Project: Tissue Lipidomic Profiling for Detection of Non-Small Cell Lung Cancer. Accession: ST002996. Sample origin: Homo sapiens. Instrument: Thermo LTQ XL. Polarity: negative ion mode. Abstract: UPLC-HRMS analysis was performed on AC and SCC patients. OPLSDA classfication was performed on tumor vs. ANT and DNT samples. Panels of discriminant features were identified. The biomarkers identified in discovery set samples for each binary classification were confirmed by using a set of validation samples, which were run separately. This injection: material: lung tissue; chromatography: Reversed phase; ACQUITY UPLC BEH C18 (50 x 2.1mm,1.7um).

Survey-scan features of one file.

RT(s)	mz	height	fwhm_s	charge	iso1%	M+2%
612	340.1298	5.1e4	10	-	-	-
614	776.9548	2.6e5	22	-	-	-
614	892.6086	2.0e5	26	1	61	-
614	613.5512	9.1e4	17	-	-	-
614	810.6077	8.2e4	29	-	-	-
615	693.4517	1.3e5	16	-	-	-
615	1156.7514	8.0e4	21	2	179	-
615	225.0413	6.5e4	196	-	-	-
616	157.0396	7.3e4	25	-	-	-
616	1177.7677	6.1e4	18	-	-	-
617	762.9448	3.4e5	24	2	82	-
617	874.5804	1.0e5	19	1	78	-
617	1144.2448	7.0e4	13	-	-	-
617	101.0230	5.5e4	10	-	-	-
617	648.9143	5.2e4	10	-	-	-
619	122.0346	1.6e5	81	-	-	-
619	746.5731	1.1e5	15	-	-	-
619	116.0340	6.7e4	14	-	-	-
619	228.7983	4.8e4	14	-	-	-
620	260.0579	7.2e4	25	-	-	-
620	744.6105	6.6e4	15	-	-	-
620	118.0285	6.5e4	37	-	-	-
621	754.5663	3.4e5	30	1	24	-
621	829.5839	1.3e5	33	-	-	-
621	868.5997	1.0e5	40	-	-	-
621	1157.7555	7.0e4	19	-	-	-
621	192.0305	6.2e4	104	-	-	-
621	175.0610	5.8e4	18	-	-	-
622	934.6334	2.7e5	53	1	36	-
622	1176.7643	8.1e4	20	-	-	-
624	141.0195	4.8e5	242	-	-	-
624	144.0192	3.1e5	182	-	-	-
624	237.0414	5.6e4	94	-	-	-
624	724.9115	5.1e4	11	-	-	-
624	153.0294	4.9e4	12	-	-	-
625	841.5798	3.9e5	36	1	25	-
625	743.6073	1.3e5	18	-	-	-
625	248.0575	1.1e5	92	-	-	-
625	205.0513	7.6e4	53	-	-	-
625	193.0511	6.8e4	201	-	-	-
625	194.0351	6.6e4	61	-	-	-
625	213.0411	6.2e4	38	-	-	-
625	871.6174	5.7e4	37	-	-	-
625	289.0555	5.5e4	33	-	-	-
625	652.5141	5.1e4	15	-	-	-
626	866.5922	5.3e5	28	1	57	-
626	194.0465	1.3e5	171	-	-	-
626	796.6429	1.0e5	29	-	-	-
626	832.5255	9.1e4	27	1	73	-
626	172.0143	6.0e4	52	-	-	-
626	275.0399	4.9e4	11	-	-	-
626	115.0023	4.8e4	67	-	-	-
628	859.6712	7.2e4	33	-	-	-
628	820.5881	6.4e4	21	-	-	-
628	227.0568	5.1e4	34	-	-	-
629	908.6240	3.9e5	27	1	59	24
629	235.0626	2.4e5	35	-	-	-
629	772.5878	1.8e5	19	-	-	-
629	249.9780	1.1e5	14	-	-	-
629	117.0193	8.4e4	55	-	-	-
629	234.0665	8.1e4	18	-	-	-
629	212.0459	7.2e4	154	-	-	-
629	763.5324	6.5e4	43	-	-	-
629	271.2280	6.1e4	236	-	-	-
629	190.0251	5.9e4	14	-	-	-
629	789.4728	5.4e4	15	-	-	-
629	788.4833	5.3e4	38	-	-	-
629	879.6067	5.3e4	20	-	-	-
629	389.1194	4.8e4	61	-	-	-
630	730.5634	4.0e5	24	1	55	15
630	795.6398	2.0e5	23	-	-	-
630	822.5792	1.5e5	21	-	-	-
630	339.2001	1.1e5	95	-	-	-
630	845.6329	9.0e4	27	-	-	-
630	165.0190	8.5e4	91	-	-	-
630	924.6539	7.4e4	17	-	-	-
630	173.0810	6.9e4	78	-	-	-
630	179.0351	5.8e4	18	-	-	-
631	662.5738	5.4e5	29	1	50	12
631	653.5483	3.9e5	34	-	-	-
631	626.5285	2.1e5	28	-	-	-
631	843.6322	8.5e4	34	-	-	-
631	189.0296	5.9e4	13	-	-	-
631	170.0714	5.8e4	8	-	-	-
631	233.0465	5.3e4	32	-	-	-
631	240.9264	4.8e4	28	-	-	-
632	133.0129	2.2e5	44	-	-	-
632	746.5688	9.0e4	10	-	-	-
632	191.0354	5.3e4	63	-	-	-
634	976.6501	2.3e5	18	1	51	21
634	900.5951	1.9e5	29	-	-	-
634	652.5450	1.8e5	28	-	-	-
634	766.5715	7.8e4	25	-	-	-
634	907.6144	5.8e4	15	-	-	-
634	655.5497	4.8e4	19	-	-	-
635	679.5636	3.6e5	38	1	39	20
635	842.6286	1.2e5	28	-	-	-
635	888.6261	8.1e4	52	-	-	-
635	170.0461	7.6e4	57	-	-	-
635	946.6401	5.5e4	12	-	-	-
637	757.5812	2.5e5	18	-	-	-
637	923.6495	1.5e5	35	-	-	-
637	873.6574	6.0e4	8	-	-	-
637	111.0186	4.9e4	64	-	-	-
638	145.0508	1.2e5	25	-	-	-
638	1014.7113	1.0e5	28	-	-	-
638	901.5989	8.7e4	28	-	-	-
638	846.6367	5.7e4	13	-	-	-
639	113.0230	6.8e4	91	-	-	-
639	260.0579	5.0e4	12	-	-	-
640	678.5589	2.5e5	36	-	-	-
640	758.5836	7.5e4	18	-	-	-
640	153.0294	5.7e4	29	-	-	-
640	960.6518	5.2e4	18	-	-	-
641	756.5774	4.7e5	36	-	-	-
641	705.5793	4.5e5	37	1	47	16
641	654.5508	1.5e5	31	-	-	-
641	651.5018	1.1e5	41	-	-	-
641	235.9257	7.1e4	55	-	-	-
641	857.6120	5.7e4	35	-	-	-
641	700.9076	5.5e4	13	-	-	-
641	309.1741	4.9e4	40	-	-	-
642	729.5639	2.1e5	44	-	-	-
642	125.8988	6.5e4	28	-	-	-
642	250.1447	5.9e4	20	-	-	-
642	950.6339	5.7e4	12	-	-	-
642	698.5148	5.2e4	8	-	-	-
642	191.0097	5.0e4	21	-	-	-
642	144.9906	4.9e4	116	-	-	-
644	906.6108	1.2e5	19	-	-	-
644	868.6458	1.2e5	19	-	-	-
644	1015.7131	6.5e4	10	-	-	-
644	924.6168	6.0e4	40	-	-	-
644	769.6229	5.1e4	14	-	-	-
644	177.0397	4.8e4	15	-	-	-
645	123.9007	1.3e5	50	-	-	-
645	147.0300	9.3e4	41	-	-	-
645	175.0249	7.1e4	41	-	-	-
645	770.4969	6.0e4	37	-	-	-
645	115.0387	5.1e4	12	-	-	-
647	881.6761	2.0e5	39	1	53	-
647	890.5925	1.3e5	19	-	-	-
647	866.6308	8.9e4	24	1	83	-
647	206.0464	6.0e4	128	-	-	-
647	1136.6880	5.7e4	25	-	-	-
647	885.6420	5.3e4	9	-	-	-
647	156.0302	5.2e4	24	-	-	-
648	265.1480	1.3e5	157	-	-	-
650	204.0296	5.0e4	143	-	-	-
651	884.6389	1.0e5	30	-	-	-
651	862.6098	7.1e4	21	-	-	-
652	225.0124	1.8e5	79	-	-	-
652	175.0613	5.8e4	61	-	-	-
652	116.9272	5.0e4	78	-	-	-
654	217.0155	6.2e4	12	-	-	-
654	1068.6619	5.8e4	30	-	-	-
655	677.5459	3.7e5	18	-	-	-
655	599.5291	1.7e5	18	-	-	-
655	1118.6760	7.5e4	28	-	-	-
655	142.0498	6.5e4	172	-	-	-
655	1042.6476	6.3e4	50	-	-	-
655	311.1689	5.3e4	72	-	-	-
655	289.0556	5.2e4	44	-	-	-
657	626.5496	3.0e5	18	1	29	-
661	1095.6802	6.1e4	28	-	-	-
661	236.1050	5.0e4	29	-	-	-
663	700.9084	5.0e4	50	-	-	-
664	117.0194	9.1e4	16	-	-	-
664	185.0348	6.0e4	67	-	-	-
664	456.1058	5.1e4	51	-	-	-
665	688.5290	6.6e4	26	-	-	-
666	896.6251	4.9e4	16	-	-	-
668	800.6263	1.6e5	23	-	-	-
668	817.6158	1.1e5	39	1	47	-
670	602.5303	1.1e5	37	-	-	-
670	891.6812	8.6e4	27	1	63	-
670	614.5641	5.1e4	29	-	-	-
670	180.0558	4.9e4	35	-	-	-
671	820.5848	2.3e5	33	1	62	-
672	629.5486	2.1e5	46	1	39	-
673	891.5982	1.6e5	39	-	-	-
673	177.0399	5.3e4	25	-	-	-
673	603.5323	5.3e4	19	-	-	-
674	680.5437	2.1e5	19	1	46	-
674	744.6267	1.1e5	26	-	-	-
674	117.0188	8.6e4	16	-	-	-
675	748.5674	8.9e4	25	-	-	-
675	858.5480	5.9e4	18	-	-	-
675	186.1403	4.8e4	19	-	-	-
677	1086.6724	5.1e5	32	1	63	23
677	724.9114	5.8e4	42	-	-	-
679	852.6567	1.0e5	22	-	-	-
679	255.8438	6.1e4	39	-	-	-
680	279.0529	1.9e5	43	-	-	-
680	870.6498	7.3e4	23	-	-	-
680	801.6291	6.7e4	25	-	-	-
680	584.5247	5.2e4	12	-	-	-
681	215.8372	6.7e4	107	-	-	-
681	744.6137	5.7e4	9	-	-	-
681	101.0230	5.6e4	59	-	-	-
